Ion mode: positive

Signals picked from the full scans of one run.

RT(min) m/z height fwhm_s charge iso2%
2.03 126.991 4.4e3 8 - -
2.03 129.979 3.9e3 25 - -
2.04 427.224 8.6e3 2 2 -
2.04 326.146 5.6e3 2 - -
2.06 472.240 2.6e4 2 1 4
2.06 236.073 7.1e3 12 - -
2.06 273.058 6.7e3 2 - -
2.06 137.046 5.5e3 2 - -
2.06 257.979 5.8e3 9 - -
2.07 276.181 5.4e3 2 - -
2.07 295.127 1.4e4 2 1 -
2.08 360.201 5.5e3 2 3 -
2.08 417.712 5.6e3 2 2 -
2.09 318.170 6.2e3 2 2 -
2.09 257.975 5.7e3 3 - -
2.10 172.309 2.0e4 2 - -
2.11 181.071 5.0e3 2 - -
2.11 220.117 1.5e4 2 - -
2.11 242.100 5.5e3 2 - -
2.11 424.721 4.6e3 2 - -
2.13 334.111 6.7e3 2 1 -
2.13 272.936 5.8e3 2 - -
2.14 252.071 1.1e4 2 - -
2.14 218.974 4.0e3 3 - -
2.15 424.195 1.3e4 1 2 -
2.15 409.171 4.5e3 2 - -
2.15 247.128 2.9e4 2 - -
2.15 450.263 6.4e3 2 2 -
2.15 201.125 6.1e3 2 - -
2.16 239.969 4.9e3 3 - -
2.16 218.977 4.3e3 8 - -
2.16 120.080 1.2e4 3 1 -
2.16 223.109 8.7e3 2 - -
2.17 431.535 1.9e4 2 3 -
2.17 635.805 6.9e3 2 2 -
2.17 232.154 6.8e3 3 - -
2.19 343.127 4.9e3 2 - -
2.20 207.111 1.4e4 2 1 -
2.20 201.044 1.6e4 2 - -
2.20 98.536 7.6e3 2 - -
2.20 89.531 5.3e3 2 - -
2.20 516.767 4.2e3 2 - -
2.20 107.541 4.1e3 2 - -
2.21 482.705 4.9e3 2 - -
2.21 432.701 7.0e3 3 2 -
2.22 334.160 1.4e4 2 1 -
2.22 254.135 5.2e3 2 - -
2.22 417.245 3.0e4 2 1 3
2.22 446.262 7.5e3 2 1 -
2.22 593.328 5.9e3 2 - -
2.22 173.081 4.4e3 2 - -
2.23 328.159 5.0e3 2 3 -
2.23 384.181 4.8e3 3 2 -
2.23 472.755 3.2e4 2 2 -
2.23 517.258 6.5e3 3 1 -
2.23 491.732 4.0e3 2 2 -
2.24 302.195 2.3e4 2 - -
2.24 485.356 9.2e3 2 - -
2.24 218.977 4.3e3 3 - -
2.24 176.555 4.3e3 95 - -
2.25 218.151 7.0e3 84 1 -
2.26 480.259 6.8e3 2 - -
2.26 536.803 3.9e3 2 2 -
2.26 586.340 1.1e4 2 2 -
2.27 229.152 6.6e3 3 - -
2.27 257.979 5.7e3 5 - -
2.28 181.072 2.2e4 2 - -
2.28 255.942 1.1e4 3 - -
2.28 553.956 4.2e3 1 - -
2.29 529.291 9.4e3 2 3 -
2.29 446.261 8.7e3 4 - -
2.29 70.013 5.0e3 111 - -
2.29 340.684 1.6e4 3 2 -
2.29 462.265 5.5e3 1 - -
2.29 359.658 4.9e3 3 2 -
2.29 218.977 4.1e3 3 - -
2.30 320.078 2.6e4 2 - -
2.30 360.019 1.5e4 2 - -
2.30 239.149 9.5e3 3 - -
2.30 272.933 6.9e3 12 - -
2.30 362.013 6.7e3 2 - -
2.30 137.063 4.2e3 1 - -
2.30 119.035 4.1e3 2 - -
2.31 142.976 2.4e4 24 - -
2.31 477.257 9.9e3 3 3 -
2.31 362.018 5.5e3 2 - -
2.31 393.970 7.0e3 2 - -
2.31 272.936 6.7e3 6 - -
2.31 428.225 5.0e3 2 3 -
2.31 569.317 4.6e3 2 - -
2.31 641.834 4.1e3 2 2 -
2.31 453.579 4.1e3 2 3 -
2.32 394.225 5.2e3 2 - -
2.32 524.958 5.1e3 2 3 -
2.32 218.974 3.9e3 3 - -
2.32 448.240 4.8e3 2 - -
2.33 346.223 1.1e4 2 - -
2.33 348.177 8.2e3 2 1 -
2.33 664.283 4.3e3 2 - -
2.33 243.184 2.9e4 2 2 -
2.34 170.060 3.7e4 2 1 -
2.34 159.092 2.7e4 2 - -
2.34 188.318 2.2e4 1 - -
2.34 117.057 2.2e4 2 - -
2.34 132.081 2.0e4 2 1 -
2.34 115.055 2.0e4 2 1 -
2.34 622.327 1.9e4 2 - -
2.34 227.081 1.3e4 2 - -
2.34 142.065 1.2e4 2 - -
2.34 130.064 1.2e4 2 - -
2.34 145.084 8.8e3 2 - -
2.34 306.040 7.8e3 2 1 -
2.34 438.580 7.5e3 2 - -
2.34 243.044 7.0e3 2 - -
2.34 373.001 6.0e3 2 1 -
2.34 622.826 5.8e3 3 - -
2.34 160.075 5.3e3 2 - -
2.34 442.989 4.5e3 2 2 -
2.34 341.012 4.0e3 2 - -
2.34 289.049 1.5e4 2 - -
2.34 622.074 1.2e4 3 2 -
2.34 498.065 9.7e3 2 - -
2.34 497.864 8.0e3 2 - -
2.34 498.265 8.0e3 2 - -
2.34 438.921 5.0e3 3 3 -
2.34 443.245 4.3e3 2 - -
2.34 505.655 4.1e3 2 - -
2.34 796.294 4.0e3 2 - -
2.35 590.318 6.4e3 3 3 -
2.35 416.252 4.0e3 1 - -
2.35 414.907 2.2e4 2 3 -
2.35 621.853 4.4e3 2 - -
2.36 325.519 4.8e3 2 - -
2.37 640.083 4.3e3 3 - -
2.37 386.628 2.2e4 2 2 -
2.37 734.300 2.0e4 2 1 11
2.38 577.260 8.9e3 2 1 -
2.38 441.333 8.5e3 2 - -
2.38 279.096 6.2e3 2 - -
2.38 475.255 2.1e4 2 2 -
2.38 475.505 1.9e4 2 - -
2.38 633.332 1.2e4 2 3 -
2.38 484.992 6.6e3 2 - -
2.38 484.742 6.6e3 2 - -
2.38 658.837 5.8e3 3 2 -
2.38 476.005 4.5e3 3 - -
2.39 281.113 1.2e4 1 - -
2.39 633.665 1.2e4 2 3 -
2.39 231.907 5.2e3 2 - -
2.39 332.181 4.5e3 3 - -
2.39 236.999 4.1e3 3 - -
2.39 534.290 7.1e3 2 3 -
2.39 400.970 4.0e3 2 2 -
2.39 129.979 3.9e3 101 - -
2.40 139.018 9.3e3 127 - -
2.40 509.605 6.9e3 2 3 -
2.40 456.234 4.7e3 2 - -
2.41 459.241 4.7e3 2 - -
2.41 169.045 4.0e3 70 - -
2.41 590.304 5.0e3 3 1 -
2.41 450.850 5.0e3 2 - -
2.41 360.683 4.5e3 2 - -
2.42 450.653 5.7e3 2 - -
2.42 451.054 4.0e3 2 - -
2.42 261.143 1.5e4 2 - -
2.42 390.185 5.1e3 2 - -
2.42 231.910 5.0e3 6 - -
2.43 547.623 1.9e4 2 3 -
2.43 378.630 1.1e4 2 2 -
2.43 718.306 1.1e4 2 1 16
2.43 420.457 4.2e3 2 - -
2.43 572.287 3.9e3 2 3 -
2.44 283.175 1.8e4 2 - -
2.44 667.077 4.9e3 2 - -
2.44 321.130 4.1e3 2 - -
2.44 686.316 1.2e4 2 1 -
2.44 236.999 4.0e3 5 - -
2.44 504.935 3.9e3 3 - -
2.45 362.637 8.2e3 3 2 -
2.45 155.154 6.2e3 3 - -
2.45 236.995 4.4e3 4 - -
2.45 316.212 1.4e4 2 1 -
2.46 257.979 5.3e3 3 - -
2.46 236.073 4.4e3 4 - -
2.46 236.070 4.3e3 8 - -
2.46 449.264 4.3e3 2 2 -
2.47 548.286 1.3e4 3 - -
2.47 506.266 8.1e3 2 2 -
2.47 470.722 7.0e3 2 - -
2.47 239.966 6.1e3 10 - -
2.47 434.878 4.3e3 3 3 -
2.48 506.516 8.4e3 2 - -
2.48 461.250 6.7e3 2 3 -
2.48 548.618 6.1e3 3 - -
2.48 279.092 6.6e3 9 - -
2.48 118.123 6.5e3 7 - -
2.48 462.707 5.7e3 2 - -
2.48 218.974 4.3e3 8 - -
2.49 333.879 5.6e3 2 3 -
2.49 301.119 5.6e3 3 1 -
